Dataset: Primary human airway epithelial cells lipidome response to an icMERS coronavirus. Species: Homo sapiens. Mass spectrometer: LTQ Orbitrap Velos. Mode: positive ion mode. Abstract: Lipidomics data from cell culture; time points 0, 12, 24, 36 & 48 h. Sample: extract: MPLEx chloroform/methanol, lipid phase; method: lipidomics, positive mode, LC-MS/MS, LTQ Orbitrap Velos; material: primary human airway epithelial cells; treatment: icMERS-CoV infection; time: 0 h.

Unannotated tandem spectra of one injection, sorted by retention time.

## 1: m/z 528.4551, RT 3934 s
437.492	100
510.536	98

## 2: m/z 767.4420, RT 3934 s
340.007	17
375.415	37
376.225	2
390.384	2
391.406	2
393.402	100
625.553	6
626.570	6
636.767	3
642.777	3
643.705	2
650.800	4
669.606	7
707.614	8
708.735	4
710.708	4
711.714	5
723.506	11
724.552	6
749.106	10
749.890	20
750.528	33

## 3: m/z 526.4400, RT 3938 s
507.658	63
508.694	100
509.564	84

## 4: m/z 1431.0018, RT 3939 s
561.567	23
661.928	17
776.490	17
827.833	51
828.644	27
839.331	36
851.360	34
853.480	20
856.581	58
857.629	51
867.873	19
871.698	72
883.547	33
884.985	18
885.685	23
980.768	26
993.026	28
1017.798	22
1108.744	26
1311.156	47
1387.120	25
1413.467	100

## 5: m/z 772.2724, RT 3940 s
125.000	2
147.065	1
149.045	26
167.055	8
184.073	100
185.077	1
207.032	3
221.084	45
225.043	38
227.022	1
239.095	31
281.051	13
295.103	15
299.061	22
313.113	2
355.069	4
359.025	1
369.121	5
631.563	2

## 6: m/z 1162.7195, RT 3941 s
476.344	42
522.434	48
534.741	50
550.349	37
557.439	81
559.524	100
560.518	34
562.421	39
574.751	42
576.621	87
600.535	40
602.514	63
653.838	35
658.703	83
676.893	76
705.606	45
824.747	66
834.945	35
878.663	45
896.887	47
1103.094	36
1145.128	94

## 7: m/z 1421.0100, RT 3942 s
547.567	19
573.519	20
576.611	24
718.196	19
819.636	17
821.430	28
822.566	52
827.911	22
828.981	39
845.800	20
846.749	28
847.621	100
848.535	21
849.574	31
853.639	28
857.763	17
871.651	17
872.710	19
873.693	20
874.643	24
875.697	40
1403.234	19

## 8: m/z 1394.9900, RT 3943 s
547.577	42
573.684	49
574.651	12
575.529	20
628.874	11
703.610	13
710.438	12
807.620	10
808.803	10
817.710	12
819.610	17
821.627	85
822.554	45
827.278	20
847.612	71
848.518	100
849.810	18
850.630	20
1130.911	9
1348.473	12
1377.328	49
1378.140	9

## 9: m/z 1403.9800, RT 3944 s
575.720	36
576.520	47
605.741	37
719.705	44
745.437	53
765.574	35
802.232	38
813.583	32
821.494	36
843.615	40
852.628	33
1035.825	29
1039.737	45
1065.869	38
1083.894	56
1122.009	38
1136.259	33
1230.412	32
1326.646	35
1344.390	82
1348.434	43
1385.935	100

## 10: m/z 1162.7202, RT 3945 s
393.443	18
436.515	39
522.399	83
525.338	54
534.442	52
536.533	23
550.294	45
560.408	36
561.558	44
562.529	92
576.397	45
589.279	23
602.588	33
677.775	18
678.760	18
714.541	19
1007.508	24
1019.045	28
1057.153	29
1069.776	27
1121.651	19
1147.155	100

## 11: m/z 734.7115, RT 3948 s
184.065	100
185.106	2
437.410	6
463.493	3
477.495	1
491.685	8
496.429	1
518.726	1
519.601	3
549.716	3
573.574	5
592.568	1
593.716	5
635.661	2
658.708	27
659.617	2
676.702	37
698.991	2
699.818	2
716.064	6
716.897	23
717.749	12

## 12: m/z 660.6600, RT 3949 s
264.253	18
265.232	22
266.247	7
282.246	2
283.244	2
292.277	15
293.290	20
294.302	8
310.377	2
311.307	2
321.282	3
322.379	2
377.367	1
378.412	1
395.467	1
586.691	1
629.752	5
630.786	16
640.810	2
641.765	25
642.688	100
643.409	5

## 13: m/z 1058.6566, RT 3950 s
249.166	6
325.185	13
339.282	9
350.330	12
351.319	8
353.295	6
429.343	8
443.348	5
446.370	7
448.291	100
457.352	8
483.319	6
547.476	8
561.554	7
587.478	7
665.416	9
677.404	9
807.393	11
885.745	17
963.830	7
1040.020	7
1041.011	14

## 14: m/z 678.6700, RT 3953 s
184.030	3
265.268	1
340.405	1
366.454	1
394.419	1
396.368	1
586.736	2
604.629	1
618.779	1
620.693	6
622.687	1
632.888	2
642.809	4
643.752	2
660.732	100
661.659	20

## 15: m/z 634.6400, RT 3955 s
95.085	4
97.101	3
109.101	3
121.101	3
123.117	2
135.117	2
252.268	12
253.272	13
254.275	4
264.268	76
265.271	100
266.275	35
268.299	22
282.279	16
283.282	22
284.285	8
286.310	3
292.299	2
293.303	3
369.392	3
370.394	2
616.635	13

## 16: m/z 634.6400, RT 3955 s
252.241	1
264.273	29
265.264	37
266.269	14
268.279	5
282.278	3
283.284	4
284.281	1
292.309	1
293.324	2
368.418	2
369.408	3
370.405	2
603.807	2
604.721	14
614.798	2
615.774	12
616.701	100
617.594	3

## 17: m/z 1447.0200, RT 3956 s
575.582	46
576.643	20
601.677	8
806.439	5
843.485	15
844.664	8
847.662	7
853.572	56
854.620	52
855.669	9
870.858	5
871.581	87
872.591	100
873.720	7
881.628	8
899.757	8
900.636	8
1192.967	5
1207.020	5
1412.527	5
1429.016	16
1429.904	7

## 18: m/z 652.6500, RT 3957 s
300.290	2
324.396	2
340.421	2
369.406	6
370.368	7
385.451	1
550.714	1
589.833	2
596.541	1
606.737	3
616.734	5
617.735	2
634.732	100
635.733	14

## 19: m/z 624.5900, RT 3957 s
268.278	2
300.336	18
312.320	3
356.432	26
372.357	2
534.642	3
588.697	7
605.736	19
606.733	100
607.698	5

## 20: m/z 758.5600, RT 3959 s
184.023	100
266.311	1
281.034	8
341.113	2
364.283	21
365.117	2
367.397	12
369.408	1
390.392	5
391.413	3
392.321	39
393.278	3
395.379	8
420.371	5
429.106	5
489.451	2
503.151	6
517.519	1
617.593	10
739.841	5
740.730	20
741.619	2

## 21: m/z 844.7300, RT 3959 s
184.005	39
184.996	7
186.015	1
588.665	1
590.634	1
659.659	100
660.550	2
703.762	4
746.754	1
786.845	2
826.837	11
827.750	1

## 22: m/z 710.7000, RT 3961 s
280.270	2
298.278	3
311.236	1
411.421	2
440.457	3
441.523	2
454.485	2
465.539	1
466.524	2
633.744	1
634.764	5
652.610	16
653.637	8
654.552	23
656.759	2
665.726	4
673.745	2
674.820	7
675.729	4
691.755	21
692.747	100
693.549	15

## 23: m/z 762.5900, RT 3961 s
184.050	100
185.035	21
186.035	8
506.292	1
524.576	2
577.616	14
621.688	10
701.753	1
702.832	1
743.814	2
744.767	7
745.685	1

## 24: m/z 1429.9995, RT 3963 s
577.855	16
640.445	20
647.630	17
677.766	23
823.579	21
826.883	40
827.695	26
836.589	25
851.483	44
852.679	100
853.431	18
854.681	60
855.643	22
882.772	20
1093.298	30
1147.680	17
1150.412	22
1276.471	19
1394.984	31
1411.807	28
1412.472	71
1414.864	29

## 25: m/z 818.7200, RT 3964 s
184.043	100
185.075	19
186.064	3
631.711	2
632.723	3
633.706	45
634.654	1
677.717	6
720.786	1
760.795	1
800.830	20
801.803	1

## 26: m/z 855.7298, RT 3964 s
184.064	100
499.507	4
527.572	6
545.682	4
571.559	5
573.602	39
587.587	4
599.617	12
600.818	4
601.623	41
617.654	3
619.630	3
713.782	4
714.735	41
757.793	5
771.788	3
781.908	3
795.965	5
796.712	11
799.851	3
837.796	92
838.629	7

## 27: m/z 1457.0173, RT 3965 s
575.696	29
581.107	26
604.506	26
682.957	24
853.221	22
854.802	24
869.777	34
870.613	28
894.655	19
910.575	37
923.647	19
1020.860	19
1047.015	22
1096.811	42
1100.062	25
1127.926	18
1202.914	20
1310.185	27
1376.385	27
1425.185	49
1439.315	100
1440.051	19

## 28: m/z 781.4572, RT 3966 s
340.030	20
389.436	41
390.312	5
391.446	5
392.435	2
407.425	100
656.704	1
721.706	2
722.646	3
737.658	1
762.868	3
764.309	26

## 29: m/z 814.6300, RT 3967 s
184.033	100
184.934	7
390.302	13
391.312	16
392.285	11
424.431	5
425.448	4
474.464	1
475.453	3
476.490	1
629.660	15
673.718	9
796.751	20

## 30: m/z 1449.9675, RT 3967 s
547.582	4
573.592	7
574.636	5
575.599	40
576.611	26
601.606	41
602.596	31
603.666	9
604.619	5
821.527	7
822.594	5
847.546	20
848.610	14
849.572	90
850.563	73
857.723	5
875.600	100
876.596	76
877.602	18
878.625	14
903.562	7
904.648	6

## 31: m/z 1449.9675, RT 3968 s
547.606	3
573.525	6
575.543	36
576.582	1
601.582	37
603.568	8
629.702	4
821.560	7
831.610	5
847.526	19
848.626	2
849.532	85
850.340	4
857.613	4
875.546	100
876.606	3
877.592	16
903.631	8

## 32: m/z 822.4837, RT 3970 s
183.985	17
406.806	6
521.384	16
523.579	13
548.618	34
549.684	10
577.589	5
605.618	10
637.650	7
642.782	21
660.829	11
681.733	11
698.745	5
724.896	7
746.986	5
763.622	100
779.644	5
786.771	7
803.401	5
804.340	8
805.022	24
805.819	6

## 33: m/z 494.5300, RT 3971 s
184.124	5
244.218	10
272.332	12
356.400	6
383.255	7
434.506	7
439.239	100
449.501	6
452.507	9
458.562	6
476.352	44
477.505	13

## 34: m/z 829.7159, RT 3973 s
184.052	100
184.893	6
313.312	1
499.505	2
517.669	1
545.686	1
547.536	1
573.559	12
575.674	1
601.578	3
644.653	2
687.606	1
688.737	24
769.634	1
770.742	5
811.039	2
811.827	38
812.788	1

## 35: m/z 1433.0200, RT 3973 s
313.010	30
490.344	32
548.497	44
555.676	33
566.274	35
605.530	34
613.826	46
822.447	35
828.876	27
844.492	29
857.689	100
858.517	65
867.698	31
872.687	35
886.696	44
1023.865	30
1087.902	33
1177.100	30
1315.122	39
1373.720	59
1413.647	50
1415.061	73

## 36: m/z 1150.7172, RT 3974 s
325.171	50
353.325	25
380.194	21
429.288	24
430.226	22
457.264	35
522.428	31
533.377	21
547.373	26
549.442	100
562.353	30
565.457	69
665.508	24
691.615	23
692.560	25
769.531	22
770.617	30
822.723	29
900.078	23
900.777	74
978.766	49
1134.119	65

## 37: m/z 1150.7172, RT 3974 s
325.133	41
339.242	27
353.259	37
429.368	33
457.307	38
483.374	40
521.577	27
524.324	20
539.499	29
540.259	24
548.448	38
559.454	23
561.499	44
564.699	26
566.484	23
568.369	21
587.585	28
665.775	26
769.691	23
899.761	74
977.729	39
1133.026	100

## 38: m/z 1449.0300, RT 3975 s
573.617	23
574.601	6
575.652	23
576.627	12
601.663	34
602.633	14
603.740	11
821.695	9
832.758	5
847.580	31
848.575	35
849.683	95
850.675	17
854.754	5
873.485	11
874.680	30
875.686	100
876.670	23
877.661	17
901.660	10
903.571	8
1431.318	11

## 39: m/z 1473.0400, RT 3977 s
575.858	12
601.602	51
602.588	12
603.679	12
718.596	12
803.598	12
843.740	13
851.615	15
853.633	52
854.631	24
869.675	28
870.625	22
871.552	100
872.605	47
873.509	24
879.571	19
880.666	56
884.192	12
897.575	51
898.609	77
1203.112	11
1450.424	11

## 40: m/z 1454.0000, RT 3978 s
576.679	30
577.646	19
578.659	21
589.725	11
602.672	17
603.773	23
604.704	24
847.667	11
849.692	38
850.720	59
851.671	50
852.617	49
853.606	31
865.564	41
875.789	13
876.769	24
877.641	76
878.683	71
879.579	100
880.677	22
881.659	14
1436.210	14

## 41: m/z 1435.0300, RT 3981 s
521.577	34
602.579	69
675.805	41
691.519	33
705.594	27
758.928	32
833.608	32
835.383	47
843.471	34
849.485	31
850.684	59
859.727	100
860.825	50
958.591	27
999.745	27
1003.857	26
1082.006	57
1084.173	39
1095.747	37
1154.104	37
1375.363	30
1417.143	71

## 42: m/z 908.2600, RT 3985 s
149.045	91
167.055	27
221.084	83
222.084	18
223.081	19
225.043	67
239.094	62
281.050	43
285.009	50
299.061	68
300.061	18
301.058	21
341.017	45
343.016	25
355.069	100
356.070	44
357.067	60
359.028	100
360.028	45
361.026	58
429.089	22
431.088	19

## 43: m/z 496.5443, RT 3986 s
212.260	2
240.258	40
241.238	7
244.286	4
254.314	1
268.307	64
296.341	49
297.347	7
338.414	100
356.411	2
439.278	2
440.344	8
452.677	2
466.839	2
477.753	2
480.326	2

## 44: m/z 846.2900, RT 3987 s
104.107	1
125.000	2
147.066	1
149.044	39
167.055	15
184.073	100
185.077	14
186.078	3
207.031	2
209.011	2
221.084	65
225.042	57
227.021	3
239.094	44
281.050	18
285.009	3
295.103	18
299.061	32
313.113	3
355.069	9
359.028	3
369.122	7

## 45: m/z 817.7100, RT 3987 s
184.014	100
184.986	10
185.986	2
631.642	4
632.641	37
676.820	4
719.643	1
799.716	16
800.593	2

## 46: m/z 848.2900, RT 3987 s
149.045	78
150.044	8
151.041	7
167.055	30
184.073	18
209.011	6
221.084	81
222.084	17
223.081	16
225.042	100
226.042	21
227.038	21
239.094	61
240.095	12
241.092	14
281.051	22
282.052	7
283.047	8
285.009	6
299.061	44
300.062	19
301.059	14

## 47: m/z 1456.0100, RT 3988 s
576.768	33
605.224	18
834.485	19
849.485	27
851.587	29
852.545	21
853.610	22
861.596	17
865.771	26
866.658	47
867.664	41
879.605	32
880.579	100
881.623	41
888.543	17
893.085	21
894.763	52
895.626	18
1201.841	29
1353.389	17
1438.172	59
1439.019	24

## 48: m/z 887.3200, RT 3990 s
184.031	67
185.123	9
549.582	8
575.558	12
576.551	6
577.532	7
587.718	11
590.717	6
603.675	10
605.373	8
615.662	9
702.768	7
826.121	8
827.101	8
829.703	9
830.797	6
841.871	6
850.834	6
851.888	16
869.002	100
869.906	83
870.797	29

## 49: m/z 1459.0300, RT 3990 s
632.761	31
805.488	34
828.356	34
848.777	37
852.487	43
853.572	47
855.451	26
857.797	50
867.640	100
868.934	25
870.542	27
871.713	77
872.430	68
880.739	26
881.525	25
885.470	48
1122.089	27
1206.380	24
1218.944	25
1398.478	30
1441.359	51
1442.825	31

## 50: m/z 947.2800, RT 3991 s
326.313	11
576.720	19
603.608	21
613.698	14
641.766	15
663.828	15
673.566	11
703.886	13
815.822	34
816.820	54
829.873	10
842.905	12
855.798	11
868.526	14
870.989	10
884.862	17
887.744	17
895.209	13
912.063	32
912.956	20
928.965	100
929.966	49

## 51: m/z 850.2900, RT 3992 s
149.045	71
151.041	23
167.055	26
184.073	51
221.084	82
222.084	42
223.081	51
225.043	100
226.043	31
227.039	49
239.094	67
240.095	26
241.091	37
274.969	20
281.052	16
283.047	13
295.103	19
297.102	21
299.061	35
300.063	19
301.059	30
576.508	19

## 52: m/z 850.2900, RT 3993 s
207.112	24
209.173	18
221.091	76
222.072	42
223.057	61
281.062	18
282.197	15
283.056	24
295.143	57
296.083	51
297.166	71
298.129	25
299.247	15
369.154	53
370.204	37
371.228	100
372.204	47
373.275	26
576.730	62
790.794	24
791.801	27
833.087	83

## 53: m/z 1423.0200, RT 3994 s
547.661	10
548.760	6
573.542	24
574.590	9
575.653	54
576.727	15
601.646	7
602.728	10
820.651	4
821.628	21
822.555	21
829.874	4
847.594	35
848.555	41
849.615	100
850.531	42
875.611	24
876.709	15
877.592	11
1279.087	4
1404.432	4
1405.266	6

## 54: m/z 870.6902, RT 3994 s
183.997	100
184.901	4
575.508	3
576.629	2
578.711	1
587.635	4
588.604	11
602.743	2
606.465	2
613.740	2
614.714	2
615.596	2
616.619	6
685.697	43
810.842	2
812.043	2
812.881	3
826.650	2
841.072	1
852.001	6
852.885	19
853.863	3

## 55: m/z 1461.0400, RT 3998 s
575.698	90
576.732	47
602.984	16
603.640	30
618.667	17
647.484	14
858.630	24
863.870	18
868.875	21
869.492	18
872.727	55
877.600	17
885.779	100
886.681	54
887.805	19
899.701	18
937.043	12
1107.950	13
1206.982	13
1208.089	16
1233.588	15
1443.151	34

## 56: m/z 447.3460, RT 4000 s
83.085	2
85.097	22
99.105	16
141.086	73
149.030	6
287.256	2
289.066	100
289.814	2
307.175	33
429.416	4
430.319	1
431.248	5

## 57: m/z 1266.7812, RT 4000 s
530.545	15
540.499	14
604.691	18
605.746	31
606.697	51
607.661	37
638.726	24
656.556	25
660.456	16
661.560	17
662.517	24
663.602	20
664.714	37
666.616	13
681.721	14
706.688	29
1030.890	14
1106.056	18
1126.077	16
1207.478	21
1231.481	14
1249.022	100

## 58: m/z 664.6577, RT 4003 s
551.376	5
552.406	14
606.861	2
607.606	14
608.481	100
609.600	3
628.718	1
629.599	7
646.710	50
647.641	8

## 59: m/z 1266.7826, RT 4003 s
541.559	34
603.471	18
611.736	44
613.802	17
640.501	27
658.403	36
663.798	26
666.499	57
682.376	100
706.599	19
708.475	38
840.773	19
922.899	19
930.989	88
982.251	17
1106.827	27
1108.105	36
1141.381	22
1209.317	17
1224.495	20
1250.434	22
1251.210	73

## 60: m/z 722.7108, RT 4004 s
184.035	4
367.398	3
423.393	4
425.469	1
464.466	2
466.508	1
479.497	2
507.585	2
537.549	2
579.590	1
599.668	1
646.722	8
662.715	2
663.666	2
664.679	17
678.816	1
686.871	5
687.827	2
690.889	2
703.805	2
704.805	100
705.664	22
